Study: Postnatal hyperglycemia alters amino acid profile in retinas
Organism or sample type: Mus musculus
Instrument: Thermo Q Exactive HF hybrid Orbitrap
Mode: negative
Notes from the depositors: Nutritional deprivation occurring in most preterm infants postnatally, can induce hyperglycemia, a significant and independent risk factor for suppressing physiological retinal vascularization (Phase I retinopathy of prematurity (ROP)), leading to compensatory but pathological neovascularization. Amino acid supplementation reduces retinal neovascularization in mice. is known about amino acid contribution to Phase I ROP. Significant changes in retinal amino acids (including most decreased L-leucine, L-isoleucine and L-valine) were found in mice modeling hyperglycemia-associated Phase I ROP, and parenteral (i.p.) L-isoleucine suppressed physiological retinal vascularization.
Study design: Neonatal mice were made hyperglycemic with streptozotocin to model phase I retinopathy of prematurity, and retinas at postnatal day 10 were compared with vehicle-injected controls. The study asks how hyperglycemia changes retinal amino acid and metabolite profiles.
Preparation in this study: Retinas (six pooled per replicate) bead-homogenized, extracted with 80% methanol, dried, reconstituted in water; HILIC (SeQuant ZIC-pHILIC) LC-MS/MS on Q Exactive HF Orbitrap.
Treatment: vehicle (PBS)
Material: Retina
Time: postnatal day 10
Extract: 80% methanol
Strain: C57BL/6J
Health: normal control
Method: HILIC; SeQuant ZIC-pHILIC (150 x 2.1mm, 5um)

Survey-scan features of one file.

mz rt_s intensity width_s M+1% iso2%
167.0366 172 1.8e4 10 - -
185.1107 174 1.3e5 12 - -
480.3094 174 8.6e4 20 - -
155.1065 174 5.6e4 13 - -
153.0909 174 2.7e4 15 - -
258.1163 174 2.4e4 13 - -
166.0393 174 2.1e4 12 - -
436.2828 174 2.0e4 23 - -
223.1808 176 1.6e5 15 15 -
94.9958 176 1.1e5 10 - -
305.1179 176 5.7e4 17 24 -
201.1122 176 4.0e4 23 - -
315.1744 176 4.0e4 12 - -
478.2938 176 3.2e4 20 - -
250.0570 176 2.3e4 8 - -
155.0133 176 1.8e4 7 - -
227.1280 176 1.7e4 28 - -
556.3255 177 8.4e4 22 26 -
173.1172 177 7.5e4 13 - -
221.0811 177 6.0e4 12 - -
452.2779 177 4.5e4 22 - -
256.1006 177 4.0e4 23 - -
177.0910 177 4.0e4 12 - -
148.0248 177 3.5e4 27 - -
202.0897 177 2.3e4 8 - -
582.3417 177 1.8e4 19 - -
329.2329 179 2.5e4 19 - -
202.0533 179 2.0e4 8 - -
211.1443 181 1.2e5 12 - -
198.0697 181 2.8e4 9 - -
156.0589 182 1.9e4 8 - -
141.0909 183 4.6e4 13 - -
89.0416 183 1.7e4 10 - -
170.9843 183 1.7e4 10 - -
226.1804 185 1.8e4 16 - -
185.1172 186 4.6e4 23 - -
207.1017 186 3.0e4 8 - -
179.0703 186 2.3e4 11 - -
321.1912 186 2.2e4 8 - -
514.2841 188 1.7e5 13 28 -
106.0592 188 7.8e4 17 - -
225.0068 188 6.1e4 11 - -
225.1124 188 3.7e4 11 - -
153.0181 188 3.2e4 10 - -
237.1125 188 3.2e4 11 - -
140.0817 188 2.8e4 8 - -
212.0740 188 2.6e4 8 - -
246.9912 188 2.2e4 8 - -
136.0392 188 2.2e4 11 - -
67.0289 188 1.9e4 13 - -
313.1189 189 5.0e4 10 - -
159.1014 190 1.4e5 10 - -
178.0862 190 4.1e4 8 - -
188.0740 190 3.3e4 10 - -
159.0835 190 2.3e4 10 - -
432.2228 190 2.0e4 8 - -
222.1128 190 2.0e4 6 - -
171.1015 191 1.5e5 20 - -
106.0200 191 8.4e4 22 - -
279.0328 191 5.8e4 11 - -
188.0376 191 3.8e4 6 - -
246.1129 191 3.8e4 7 - -
182.0924 191 2.7e4 8 - -
213.1123 191 2.1e4 14 - -
197.0571 191 2.0e4 34 - -
270.1104 191 1.9e4 28 - -
269.1151 191 1.9e4 33 - -
179.0927 191 1.8e4 29 - -
179.0564 191 1.8e4 6 - -
226.0726 191 1.8e4 26 - -
185.0267 193 1.6e5 7 - -
145.0857 193 1.1e5 7 - -
228.1597 193 5.5e4 6 - -
122.9663 193 3.5e4 14 - -
266.1155 193 2.6e4 34 - -
243.1709 193 2.1e4 6 - -
95.0602 193 1.8e4 29 - -
78.9578 193 1.8e4 8 - -
301.1204 195 1.5e5 7 - -
917.9812 195 6.3e4 11 - -
175.0965 195 3.5e4 4 - -
219.9888 196 1.4e5 8 - -
182.0448 196 1.0e5 10 - -
172.0968 196 7.9e4 10 - -
155.0701 196 6.7e4 9 - -
281.1025 196 4.8e4 4 - -
222.8551 197 1.2e5 13 - -
185.0810 197 1.1e5 7 - -
206.0812 197 1.1e5 9 - -
905.0562 197 7.4e4 9 - -
279.3417 197 6.3e4 16 - -
113.3147 199 1.4e5 14 - -
173.0821 201 1.5e5 10 - -
353.5408 201 7.6e4 14 - -
228.0884 201 7.6e4 13 - -
279.3443 201 5.3e4 13 - -
229.9357 201 3.9e4 7 - -
248.9728 201 3.4e4 13 - -
112.6548 202 1.3e5 13 - -
222.8515 202 1.0e5 20 - -
461.7703 202 9.5e4 11 - -
186.9977 202 7.3e4 14 - -
226.2679 202 6.4e4 15 - -
100.5633 202 6.2e4 11 - -
112.0393 202 5.1e4 9 - -
69.8358 202 4.7e4 17 - -
78.2931 202 3.6e4 15 - -
112.6522 203 1.1e5 13 - -
220.0331 203 7.3e4 14 - -
353.5447 203 6.4e4 11 - -
88.3858 203 5.4e4 14 - -
78.2935 203 5.3e4 11 - -
174.9429 203 4.9e4 18 - -
461.7636 203 4.9e4 16 - -
228.9311 205 1.4e5 125 - -
112.6536 205 7.9e4 14 - -
113.3161 205 7.5e4 13 - -
628.5118 205 6.6e4 18 - -
115.4423 205 5.8e4 18 - -
133.8862 205 5.5e4 14 - -
157.1308 205 5.2e4 13 - -
209.9890 205 4.9e4 15 - -
175.0267 205 4.7e4 18 - -
166.9562 206 1.1e5 125 - -
122.9663 206 9.7e4 125 - -
176.9891 206 9.5e4 13 - -
107.9330 206 7.4e4 8 - -
213.0548 206 6.4e4 8 - -
124.0002 206 5.0e4 15 - -
134.0057 206 4.8e4 22 - -
156.9420 206 4.6e4 15 - -
204.9123 206 3.8e4 36 - -
93.0177 207 6.0e4 95 - -
167.0564 207 5.7e4 21 - -
222.0255 207 4.7e4 16 - -
905.0679 207 4.0e4 8 - -
112.9195 209 1.1e5 8 - -
113.1295 209 6.3e4 9 - -
112.8760 209 5.7e4 11 - -
214.0725 209 5.0e4 14 - -
145.9823 209 4.7e4 9 - -
206.0459 209 4.4e4 56 - -
334.8957 209 3.4e4 20 - -
115.0752 210 7.3e4 79 - -
166.0610 210 5.9e4 9 - -
211.0728 210 5.6e4 9 - -
127.0500 210 4.9e4 86 - -
140.0453 210 4.2e4 9 - -
93.0082 210 4.0e4 14 - -
217.0643 210 3.1e4 12 - -
164.0647 210 2.9e4 33 - -
135.0439 211 1.5e5 28 - -
80.0105 211 7.9e4 25 - -
171.0110 211 6.2e4 16 - -
294.9031 211 4.4e4 73 - -
172.0967 211 3.4e4 7 - -
99.0188 213 3.6e4 64 - -
272.0182 213 3.6e4 38 - -
174.0662 213 2.6e4 12 - -
233.1540 213 2.2e4 25 - -
180.0325 214 4.2e4 13 - -
170.9957 214 4.2e4 25 - -
143.0701 214 3.8e4 134 - -
179.0104 214 3.4e4 14 - -
146.0348 214 3.3e4 56 - -
820.5716 214 2.5e4 14 - -
84.0272 214 1.7e4 97 - -
122.0347 215 1.7e5 27 - -
188.9383 215 1.6e5 128 - -
131.0701 215 1.5e5 40 - -
90.0086 215 8.6e4 11 - -
158.0460 215 7.3e4 11 - -
220.0641 215 5.5e4 47 - -
137.0456 215 4.0e4 13 - -
178.0532 215 3.2e4 21 - -
188.0930 215 2.7e4 9 - -
134.0585 215 2.6e4 24 - -
138.0296 215 2.3e4 20 - -
276.9311 215 2.0e4 107 - -
200.0568 215 2.0e4 12 - -
242.1040 215 1.9e4 132 - -
178.0610 215 1.8e4 8 - -
160.0426 217 9.7e4 40 - -
239.1043 217 3.9e4 9 - -
231.0992 217 2.6e4 25 - -
123.0299 217 2.6e4 5 - -
155.0351 217 2.6e4 8 - -
134.0540 217 2.1e4 10 - -
96.0078 217 1.9e4 12 - -
284.2671 218 2.0e4 189 - -
184.9669 219 5.6e4 113 - -
132.0384 219 2.1e4 6 - -
232.0832 219 1.9e4 8 - -
105.9956 219 1.8e4 12 - -
165.9387 220 3.7e4 12 - -
187.0615 220 3.3e4 5 - -
91.0049 220 2.4e4 23 - -
143.0350 220 1.8e4 15 - -
166.9773 222 6.3e4 13 - -
134.9718 222 2.3e4 114 - -
